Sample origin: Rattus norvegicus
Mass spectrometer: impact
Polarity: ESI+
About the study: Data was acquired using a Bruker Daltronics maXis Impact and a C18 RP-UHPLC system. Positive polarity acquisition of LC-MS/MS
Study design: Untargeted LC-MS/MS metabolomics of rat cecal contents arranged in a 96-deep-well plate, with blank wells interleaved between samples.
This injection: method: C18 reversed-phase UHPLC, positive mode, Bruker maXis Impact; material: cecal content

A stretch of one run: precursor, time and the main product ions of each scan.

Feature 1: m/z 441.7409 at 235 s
#m/z;norm. int.
120.0806;100.0
191.1188;17.1
248.1609;14.0
121.0844;9.3
219.1121;9.3
129.1026;8.6
349.2074;6.3
147.1138;6.1
130.0851;5.7
199.1079;5.5
282.1462;5.4
103.0542;5.4
171.1134;4.7
136.0757;4.6
181.0967;4.6
359.1928;4.6
70.0672;3.5
86.0967;3.1
428.2503;3.1
290.1520;2.8
230.1489;2.7
187.1074;2.6
84.0800;2.4
192.1229;2.4
185.0908;2.2
220.1224;2.2
249.1638;2.2
229.1588;2.1
217.1337;2.1
200.1089;2.1

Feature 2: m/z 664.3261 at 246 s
#m/z;norm. int.
173.1287;100.0
520.2773;48.3
226.1550;33.2
201.1236;31.8
129.1025;28.7
521.2786;19.7
346.1247;16.7
355.1986;16.6
174.1323;15.1
316.1517;13.8
245.0783;11.3
328.1139;10.9
136.0755;8.7
217.0813;7.6
491.1763;7.1
277.1195;6.8
619.3449;6.7
423.2256;6.5
128.1084;5.4
101.0709;5.3
265.1206;5.1
237.1250;4.6
227.1565;4.3
155.1180;4.0
528.2288;3.8
197.1278;3.5
70.0651;3.5
86.0952;3.5
317.1570;3.4
337.1866;3.4
344.1479;3.4
215.1021;3.3
509.1946;3.2
424.2284;3.1
72.0824;3.1
240.1342;3.1

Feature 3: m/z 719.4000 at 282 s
#m/z;norm. int.
227.1761;100.0
199.1807;56.3
326.2446;38.1
86.0964;22.5
136.0760;18.2
228.1799;17.0
425.3141;15.5
213.1619;11.9
200.1851;11.4
199.1434;10.8
425.7126;10.3
489.3060;9.4
229.1549;8.7
171.1499;8.5
327.2470;8.3
256.1453;8.0
129.1027;7.2
507.2472;6.2
426.2209;6.1
159.0914;5.5
567.2944;5.5
397.3176;5.5
284.1397;5.3
687.3547;5.2
120.0813;5.1
70.0658;5.0
235.1437;5.0
362.2064;5.0
72.0797;4.6
312.2296;4.3
185.1654;4.2
588.3852;4.0
507.7454;3.9
200.1485;3.8
376.2237;3.7
261.1262;3.6

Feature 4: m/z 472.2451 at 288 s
#m/z;norm. int.
180.1024;100.0
347.1590;29.5
303.1711;27.9
181.1044;16.8
124.0757;12.5
345.1851;10.9
168.0657;9.9
304.1710;9.3
159.1180;8.4
345.1447;8.1
161.1330;7.8
229.1616;7.7
177.1271;7.6
110.0723;7.5
348.1657;6.7
251.1806;6.3
241.1229;6.2
187.1105;5.7
107.0845;5.6
185.1327;5.4
86.0981;5.3
197.1314;5.3
469.2549;5.1
175.1136;5.0
133.0984;4.9
161.0975;4.9
171.1207;4.9
108.0439;4.8
156.0736;4.8
211.1557;4.7
169.1069;4.5

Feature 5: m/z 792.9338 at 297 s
#m/z;norm. int.
227.1763;100.0
326.2448;58.8
199.1809;43.9
425.3117;21.3
327.2475;16.1
499.2519;14.2
228.1784;13.5
86.0963;12.6
199.1445;11.6
489.3079;8.8
136.0755;8.7
171.1492;8.6
588.3726;8.4
213.1613;7.8
312.2298;7.4
397.3169;7.0
200.1837;6.5
499.7511;6.3
581.2826;5.6
714.3550;5.6
376.2257;5.6
284.1395;5.2
426.3163;5.0
580.7793;4.9
362.2105;4.6
263.1414;4.5
277.1547;4.4
390.2379;4.3
560.3807;4.2
256.1449;4.2
475.2895;4.0
281.2245;3.6
613.3058;3.2
159.0920;3.2
185.1656;3.0
385.1879;3.0

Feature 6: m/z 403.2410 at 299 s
#m/z;norm. int.
331.2099;100.0
367.2259;17.6
332.2121;14.5
385.2381;6.9
147.1159;6.8
273.1663;6.5
241.1267;5.2
171.1179;5.1
107.0843;5.0
133.1018;5.0
145.1030;5.0
351.2373;4.9
227.1461;4.2
383.2197;4.2
255.1374;4.1
353.2452;4.1
211.1486;4.1
225.1670;3.9
333.2157;3.8
341.2467;3.8
93.0697;3.8
321.2182;3.8
349.2221;3.7
259.1392;3.5
369.2447;3.4
105.0692;3.3
155.0848;3.3
173.0978;3.2
185.0965;3.1
121.1028;3.1
136.0765;3.0
195.1189;3.0
157.1060;3.0
187.1135;3.0
201.1275;3.0
289.1929;3.0

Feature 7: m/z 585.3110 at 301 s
#m/z;norm. int.
157.0613;100.0
439.1513;29.4
457.1624;26.2
527.2391;25.0
227.1389;24.0
319.1179;17.7
194.0459;13.6
249.0418;13.0
369.0725;12.1
414.1536;11.8
509.2314;11.4
231.0286;6.7
387.0782;6.6
158.0640;6.5
377.1932;5.8
528.2471;5.7
440.2462;5.6
245.1508;5.3
203.0513;5.3
440.1588;5.0
458.1662;4.9
510.2313;4.5
370.1663;4.2
228.1425;3.7
344.0795;3.7
421.1380;3.7
120.0811;3.6
357.1674;3.6
213.0210;3.5
185.0403;3.5
359.1835;3.3
370.0760;3.2
337.1267;3.0
129.1032;3.0
110.0709;2.8
129.0670;2.7

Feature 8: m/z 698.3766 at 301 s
#m/z;norm. int.
157.0613;100.0
527.2394;42.3
439.1512;38.2
227.1399;37.0
457.1611;32.9
509.2276;23.5
377.1906;18.9
528.2411;11.6
369.0733;9.9
194.0462;9.8
377.6919;8.6
440.1536;8.4
342.1511;7.7
319.1188;7.7
458.1642;7.2
510.2325;6.6
158.0642;6.4
387.0823;5.6
414.1558;5.5
245.1504;5.3
368.1859;5.3
228.1440;5.1
203.0506;4.2
421.1402;3.9
386.1949;3.8
440.2418;3.7
249.0390;3.7
491.2176;3.4
342.6541;3.1
238.0907;2.6
529.2449;2.4
368.6876;2.2
333.1470;2.2
370.1668;2.0

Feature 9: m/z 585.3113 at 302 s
#m/z;norm. int.
157.0613;100.0
439.1517;34.4
457.1606;29.3
527.2405;23.7
227.1392;21.9
319.1203;16.1
509.2297;16.0
249.0384;13.6
369.0714;11.7
414.1554;10.8
158.0652;8.8
194.0461;8.7
528.2419;8.5
440.1560;7.2
203.0517;6.6
387.0830;6.1
231.0293;5.7
458.1651;5.6
370.1642;5.0
344.0790;4.8
245.1508;4.7
440.2396;4.7
180.1032;4.1
377.1893;3.9
283.0974;3.4
510.2322;3.1
228.1428;3.1
185.0415;3.0
421.1406;3.0
396.1484;3.0
359.1778;3.0
337.1300;2.9
320.1218;2.8
301.1061;2.7
71.0875;2.7
361.1443;2.6

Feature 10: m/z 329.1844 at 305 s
#m/z;norm. int.
329.1845;100.0
237.0472;13.6
235.0510;9.1
148.0745;7.9
249.0414;6.2
194.0433;5.6
260.0653;5.4
219.0341;4.0
253.1939;3.8
204.1012;3.6
119.0855;2.9
133.1008;2.5
231.0330;2.4
157.0606;2.3
319.1169;2.3
97.0294;2.1
202.0866;2.1
192.0473;2.0
327.1672;2.0
159.1186;1.9
211.1451;1.9
157.1003;1.8
147.1175;1.6
111.0811;1.6
169.1057;1.5
161.1297;1.5

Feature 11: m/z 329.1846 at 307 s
#m/z;norm. int.
329.1849;100.0
148.0745;22.4
237.0477;19.4
260.0628;9.3
235.0522;8.9
219.0367;6.5
161.1315;5.2
249.0408;5.2
327.1675;4.9
97.0275;4.7
231.0319;4.1
192.0447;3.8
194.0376;3.6
147.1197;3.6
133.1064;3.4
159.1152;3.4
211.1489;3.4
176.0298;3.3
145.1015;3.2
163.1136;3.1
217.0559;3.0
327.2269;3.0

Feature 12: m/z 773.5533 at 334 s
#m/z;norm. int.
329.2470;100.0
255.2109;27.7
355.2611;26.4
373.2743;20.6
330.2523;19.4
347.2592;17.5
193.1228;14.0
311.2401;7.8
356.2639;7.4
348.2626;6.7
180.1010;6.3
129.1030;6.1
374.2786;5.1
135.1189;4.8
161.1327;4.8
312.2455;4.8
120.0808;4.4
86.0966;4.2
337.2512;4.0
175.1477;3.9
247.1686;3.6
371.2604;3.4
256.2163;3.2
219.1353;3.1
159.1145;3.1
273.2199;3.0
283.2414;2.9

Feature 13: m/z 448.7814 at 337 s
#m/z;norm. int.
447.2417;100.0
355.2634;26.7
429.2341;25.9
159.1175;15.4
147.1147;10.0
337.2491;8.1
356.2667;7.0
135.1162;6.9
95.0856;6.5
177.1280;6.5
105.0704;6.4
121.1011;6.3
430.2327;6.2
145.1021;6.0
411.2197;6.0
410.2625;5.7
161.1335;5.7
213.1639;5.6
446.2884;5.4
437.2754;5.3
119.0848;5.1
373.2725;5.1
413.2965;4.2
445.2251;3.9
173.1312;3.7
107.0845;3.6
446.7825;3.3
199.1472;3.3
133.1027;3.2
428.2873;3.1
175.1107;3.0
224.1296;3.0
253.1939;3.0
181.1186;2.9
446.2536;2.9
329.2509;2.9

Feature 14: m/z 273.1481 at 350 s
#m/z;norm. int.
256.2634;100.0
106.0857;96.7
88.0771;74.1
145.1011;59.9
185.1304;45.3
180.0827;39.2
93.0706;38.2
198.1000;36.3

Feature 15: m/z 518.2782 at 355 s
#m/z;norm. int.
467.2652;100.0
449.2567;60.2
431.2437;36.0
450.2610;20.4
228.0479;19.8
468.2713;19.7
413.2316;17.7
495.2630;12.9
447.2457;10.9
516.3704;10.4
516.3366;9.9
515.3405;9.6
293.1857;8.4
432.2480;8.0
411.2138;7.4
463.2398;6.0
447.3005;5.8
469.2809;5.7
485.2816;5.5
414.2349;5.4
429.2188;5.4
166.0878;5.1
168.1029;5.1
465.2448;5.1
468.2267;4.5
499.3502;4.5

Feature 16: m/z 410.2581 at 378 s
#m/z;norm. int.
309.2571;100.0
355.2632;75.4
145.0991;39.6
337.2508;27.4
149.1311;26.4
373.2716;26.1
147.1175;25.6
310.2601;24.2
215.1784;23.9
213.1635;21.3
356.2677;19.5
201.1642;14.9
187.1510;14.8
357.2764;14.4
199.1474;14.3
227.1439;13.3
173.1311;13.2
133.0988;13.1
392.2575;12.5
159.1162;12.5
107.0863;12.2
319.2389;12.0
259.1704;11.9
227.1802;11.8
247.1703;11.6
245.1572;10.8
216.1824;10.7
183.1175;9.4
338.2634;8.8
255.2076;8.7
392.7467;8.3
143.0890;7.9
185.1284;7.9
401.7533;7.8
393.2498;7.5
135.1162;7.3

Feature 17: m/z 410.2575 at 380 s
#m/z;norm. int.
355.2631;100.0
309.2549;79.1
161.1337;39.9
109.1015;36.2
149.1335;35.1
337.2489;35.1
147.1162;32.9
357.2761;30.1
215.1792;26.1
227.1771;25.9
159.1162;23.5
133.1007;23.1
356.2614;21.6
145.1021;20.5
338.2580;19.4
213.1674;19.0
131.0832;18.5
310.2580;18.5
245.1539;18.1
199.1468;17.7
135.1153;17.4
319.2418;16.6

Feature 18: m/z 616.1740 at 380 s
#m/z;norm. int.
616.1747;100.0
557.1628;31.2
558.1663;14.3
614.1820;8.0
540.0071;3.6
477.9932;3.0
555.1738;2.5
413.9723;2.2
559.1681;2.0
393.9697;1.8
558.0349;1.7
498.1647;1.4
465.2498;1.4
149.1337;1.3

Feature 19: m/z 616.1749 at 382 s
#m/z;norm. int.
616.1743;100.0
557.1610;34.9
558.1670;11.1
614.1860;4.9
540.0110;4.6
555.1741;2.5
131.0692;2.3
559.1555;2.1
558.0205;1.9
393.9685;1.8
415.9734;1.6
371.2224;1.5
357.2751;1.4
477.9836;1.4

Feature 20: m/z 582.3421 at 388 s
#m/z;norm. int.
146.0597;100.0
192.0650;59.4
174.0557;50.4
355.2647;10.6
193.0698;10.3
208.0577;9.0
162.0546;8.6
175.0577;6.7
128.0489;5.3
147.0602;5.0
356.2633;4.1
173.1318;3.6
190.0480;3.5
161.1357;3.1
174.0190;3.0
147.1163;2.6
337.2392;2.5
449.2589;2.5
521.2982;2.4

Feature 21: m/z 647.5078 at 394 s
#m/z;norm. int.
279.2318;100.0
297.2412;27.1
261.2191;24.3
280.2355;13.0
243.2117;10.0
357.2772;7.2
109.1005;6.8
262.2223;5.8
95.0845;5.1
223.1701;5.0
135.1169;4.8
123.1144;4.6
298.2481;4.2
81.0693;4.0
137.1340;3.9
147.1185;3.8
173.1347;3.4
177.1634;3.4
155.1080;3.3
449.2526;3.1
179.1461;3.0
244.2132;2.7
315.2503;2.7
165.1279;2.6
358.2800;2.6
161.1288;2.5
450.2742;2.5
111.1157;2.3
209.1561;2.2
145.1011;2.2
201.1624;2.1

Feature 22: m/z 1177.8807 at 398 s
#m/z;norm. int.
357.2778;100.0
358.2809;25.3
375.2881;18.0
785.5890;12.0
786.5924;6.3
339.2671;5.2
376.2912;4.9
359.2839;3.6
767.5776;2.2

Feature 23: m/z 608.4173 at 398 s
#m/z;norm. int.
357.2776;100.0
449.2559;32.3
447.2395;24.9
358.2812;24.8
467.2678;15.7
431.2453;12.3
448.2438;7.8
465.2542;7.5
450.2602;7.3
411.2628;6.3
429.2274;5.3
221.1539;4.7
410.2579;4.3
432.2497;4.3
468.2685;4.3
261.1834;4.2
339.2684;4.0
402.2588;4.0
195.1383;3.7
412.2663;3.5
275.1997;3.4
247.1683;3.4
403.2685;3.2
175.1470;3.0
402.7622;2.9
215.1773;2.8
394.2617;2.8
321.2545;2.7
413.2376;2.6
355.2610;2.6
410.7598;2.6
466.2518;2.6
451.2555;2.6
149.1339;2.5
359.2823;2.5
147.1159;2.4

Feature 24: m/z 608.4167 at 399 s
#m/z;norm. int.
357.2783;100.0
449.2557;36.5
358.2808;26.1
447.2392;18.6
467.2668;16.4
431.2461;12.8
450.2589;7.8
402.2622;7.7
465.2461;6.8
468.2705;4.6
432.2511;4.2
215.1815;4.1
429.2313;4.1
195.1392;3.8
411.2573;3.8
321.2552;3.7
448.2432;3.5
149.1336;3.2
261.1873;3.1
275.1968;3.0
161.1333;3.0
412.2708;2.9
229.1949;2.9
394.2676;2.9
135.1156;2.8
357.1914;2.7
403.2641;2.7
247.1701;2.5
201.1604;2.4
451.2633;2.4
221.1453;2.4
235.1693;2.4
430.2317;2.4
413.2266;2.3
339.2672;2.3
466.2577;2.2

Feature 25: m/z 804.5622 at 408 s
#m/z;norm. int.
415.2796;100.0
416.2835;21.1
413.2633;20.7
433.2907;17.8
357.2769;15.7
414.2682;4.6
608.9180;3.5
434.2972;3.5
358.2818;3.5
608.4218;3.3

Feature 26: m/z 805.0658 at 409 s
#m/z;norm. int.
415.2800;100.0
413.2644;28.2
416.2835;19.8
433.2887;16.7
357.2784;14.1
414.2676;5.8
434.2910;4.3
358.2809;3.9
417.2875;3.8
608.4231;3.0
608.9164;2.5

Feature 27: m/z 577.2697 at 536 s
#m/z;norm. int.
577.2734;100.0
518.2585;2.7
504.2448;2.4

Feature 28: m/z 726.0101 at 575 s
#m/z;norm. int.
117.0895;100.0
175.1320;77.6
389.2419;58.0
115.0735;57.0
447.2803;50.9
563.3649;43.2
505.3253;42.3
723.1334;39.1
621.4080;37.8
723.4670;34.4
233.1739;29.7
679.4514;28.0
157.1015;26.3
87.0422;24.8
186.1248;24.8
133.0837;24.3
313.1924;22.9
564.3661;22.6
177.1107;20.6
137.1019;20.4

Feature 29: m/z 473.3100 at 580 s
#m/z;norm. int.
361.1871;100.0
305.1242;44.3
249.0642;28.8
362.1897;24.5
471.3246;17.8
417.2506;17.7
306.1287;13.9
473.3075;4.7
363.1648;4.3

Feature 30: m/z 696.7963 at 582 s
#m/z;norm. int.
117.0884;100.0
447.2892;100.0
175.1282;86.2
563.3633;70.5
157.1213;68.1
115.0725;67.8
505.3155;56.5
438.2789;48.2
233.1685;46.4
133.0845;45.5
621.4024;45.3
679.4459;43.5
87.0422;40.2
389.2413;35.7
313.1953;35.0
103.0364;29.7
448.2879;28.6
438.7736;28.4
197.1136;28.3
409.2592;28.3
186.1192;27.0
623.3809;26.8
496.3148;26.6
99.0769;25.4
101.0938;24.5
467.3033;23.4
693.7840;23.2
525.3430;23.0
342.2120;22.8
411.2397;21.4
545.3612;20.1
377.2069;19.6
331.2012;19.4
467.8012;19.4
403.2367;18.8
177.1092;18.5

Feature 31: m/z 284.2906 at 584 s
#m/z;norm. int.
284.2900;100.0
228.8901;10.1
115.9625;8.8
84.0799;8.3
116.9690;8.3
238.8733;8.0
266.2809;7.7
70.0650;6.5
233.8978;6.1
230.8851;5.5
83.0851;5.4
212.8771;5.3
210.8788;5.0
236.8750;4.7
256.8832;4.6
220.8712;4.6
267.2868;3.7
192.8703;3.6

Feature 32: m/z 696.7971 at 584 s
#m/z;norm. int.
175.1298;100.0
117.0884;99.2
233.1712;65.0
505.3315;64.5
115.0730;53.2
99.0785;52.4
621.4036;47.9
447.2803;43.8
133.0835;43.2
409.2514;39.9
157.1178;39.3
563.3677;38.4
438.2799;36.2
87.0427;34.1
108.0844;31.7
380.2414;31.4
679.4406;30.7
496.3210;29.2
603.4013;28.7
177.1074;27.8
137.1038;27.6
291.2124;27.6
467.2946;26.4
438.7879;26.3
693.4364;25.2
313.1942;25.1
389.2387;25.1
564.3750;24.6
506.3229;23.5
525.8387;23.4
400.2584;21.0
637.4099;20.8
583.3843;20.3
693.7808;20.3
393.1994;19.8
561.3447;19.6

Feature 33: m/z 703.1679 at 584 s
#m/z;norm. int.
184.0697;100.0
117.0885;80.3
175.1313;59.6
621.4125;55.6
447.2834;54.9
679.4404;54.4
409.2607;54.2
505.3285;49.9
496.3199;49.5
467.2985;48.4
438.2846;47.7
233.1707;38.3
389.2453;37.2
554.3578;34.4
380.2432;33.9
563.3649;31.1
409.7654;29.5
699.4549;27.3
157.1176;26.4
313.1954;25.3
331.1983;24.6
467.8079;24.6
351.2228;24.5
496.8253;24.1
680.4559;23.1
525.3510;23.0
99.0783;22.5
186.1231;22.4
157.1034;22.2
115.0732;21.6
612.3981;21.3
371.2382;19.6
87.0439;17.5
448.2927;17.4
81.0289;17.1
487.3194;15.8

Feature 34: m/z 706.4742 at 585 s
#m/z;norm. int.
706.4722;100.0
184.0704;29.0
447.2832;23.1
117.0890;20.0
505.3245;19.9
563.3671;18.2
679.4465;17.9
438.2820;17.6
389.2438;16.2
496.3211;15.0
467.2999;14.0
525.3425;13.7
233.1716;13.3
409.2640;12.4
175.1304;11.8
115.0729;11.6
186.1209;11.5
99.0785;11.1
157.1203;10.9
621.4010;10.2
496.8231;9.6
438.7837;9.1
380.2370;8.5
157.1007;8.0
313.1956;7.7
87.0437;7.6
680.4489;7.6
467.7975;7.6
506.3276;7.6
429.2769;7.4
622.4089;7.3
331.2043;6.7
448.2762;5.9
554.3628;5.9
564.3607;5.3
409.7556;5.1

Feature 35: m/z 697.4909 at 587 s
#m/z;norm. int.
117.0885;100.0
505.3200;75.2
175.1313;73.8
447.2830;67.5
233.1708;60.9
87.0421;44.5
563.3672;43.8
679.4469;40.7
496.3217;38.4
115.0737;38.1
108.0831;36.8
389.2473;36.1
409.2567;34.8
438.2776;34.2
99.0779;33.9
157.1164;33.2
621.4068;30.9
409.7663;28.0
313.1974;26.2
371.2328;26.0
467.2973;25.4
506.3302;23.8
380.2399;23.3
693.7734;22.9
525.3375;20.6
186.1216;20.0
291.2125;20.0
564.3709;19.1
103.0359;19.0
331.2010;18.4
438.7824;17.8
554.8672;17.8
144.0753;17.1
448.2851;17.0
622.4166;16.7
694.4529;16.1

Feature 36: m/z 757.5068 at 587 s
#m/z;norm. int.
757.5056;100.0
755.1710;28.3
755.5029;17.4
117.0889;16.8
754.8320;16.8
447.2835;11.8
175.1295;10.8
389.2429;9.9
755.8360;9.9
563.3669;8.8
505.3282;8.6
157.1195;6.6
99.0784;5.7
737.4925;5.7
233.1698;5.6
115.0729;5.1
621.4034;5.0
186.1207;4.8
679.4446;4.8
371.2343;4.3
448.2833;4.2
133.0826;4.1
564.3677;4.0
331.2001;3.6
157.1029;3.6
89.0586;3.4
313.1860;3.2
506.3226;3.1
738.4965;3.1
215.1411;2.9
87.0415;2.7
706.1295;2.7
291.2126;2.5
429.2787;2.5
176.1302;2.5
166.0866;2.4

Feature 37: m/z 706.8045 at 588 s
#m/z;norm. int.
706.8040;100.0
184.0704;32.3
467.2996;29.3
117.0872;23.6
679.4479;21.3
621.4066;21.1
438.2814;20.4
389.2463;19.7
563.3687;18.0
447.2836;16.6
186.1199;16.6
496.3188;16.5
409.2593;16.2
505.3240;15.5
525.3385;14.0
380.2394;12.6
525.8474;12.1
438.7852;11.7
175.1299;11.6
233.1700;11.6
157.1197;11.5
506.3273;9.6
331.2010;8.7
467.8022;8.7
448.2861;8.5
215.1375;8.5
342.2166;7.8
371.2346;7.8
351.2152;7.7
99.0791;7.4
313.1921;7.4
496.8181;7.4
564.3665;7.3
680.4598;7.2
622.4055;6.9
157.1025;6.4

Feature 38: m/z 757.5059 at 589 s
#m/z;norm. int.
757.5043;100.0
755.1715;20.9
117.0894;14.7
754.8354;13.4
755.5029;12.3
505.3236;11.7
389.2452;10.3
175.1303;10.1
447.2843;10.1
621.4083;7.0
563.3651;6.5
679.4426;6.2
233.1717;6.2
755.8437;4.4
157.1032;4.1
186.1194;4.1
331.2019;4.0
313.1946;3.7
115.0730;3.7
157.1174;3.7
99.0794;3.5
255.1500;2.8
81.0284;2.7
738.5004;2.7
622.4135;2.6
737.4908;2.6
564.3726;2.5
177.1155;2.5
506.3324;2.5
291.2119;2.3
108.0847;2.3
371.2291;2.2
561.3469;2.2
87.0419;2.0
390.2482;1.8
429.2770;1.8

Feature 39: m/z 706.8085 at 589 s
#m/z;norm. int.
706.8061;100.0
117.0890;39.3
447.2819;25.7
438.2793;24.1
621.4036;22.0
184.0696;21.4
175.1291;20.7
525.3431;20.1
409.2610;18.8
679.4467;18.8
505.3229;17.0
496.3196;16.2
380.2375;14.4
389.2460;14.0
467.8039;13.9
467.2984;13.3
115.0724;12.6
157.1188;12.4
380.7398;11.5
331.2039;11.4
554.3674;11.3
186.1234;10.8
133.0804;10.7
409.7596;9.9
351.2213;9.4
563.3663;9.4
506.3241;8.4
612.4008;7.6
371.2311;7.6
680.4391;7.2
622.4149;6.9
654.4199;6.8
313.1923;6.7
87.0416;5.7
215.1391;5.6
342.2122;5.6

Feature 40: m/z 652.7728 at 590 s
#m/z;norm. int.
175.1300;100.0
563.3613;60.6
177.1076;47.1
133.0830;44.9
447.2751;39.6
89.0569;38.9
99.0790;32.9
607.3943;30.0
389.2448;28.9
157.1177;26.7
505.3185;26.7
117.0871;25.6
621.3900;25.3
415.2491;22.7
417.2650;22.0
593.3862;21.6
639.3832;21.6
433.2668;21.3
649.4175;20.0
391.2241;19.8
469.2845;19.8
115.0735;19.6
81.0289;19.1
233.1734;18.9
649.7487;18.7
349.1765;18.2
449.2634;18.2
108.0848;17.6
525.3324;17.6
381.2309;17.3
435.2476;16.9
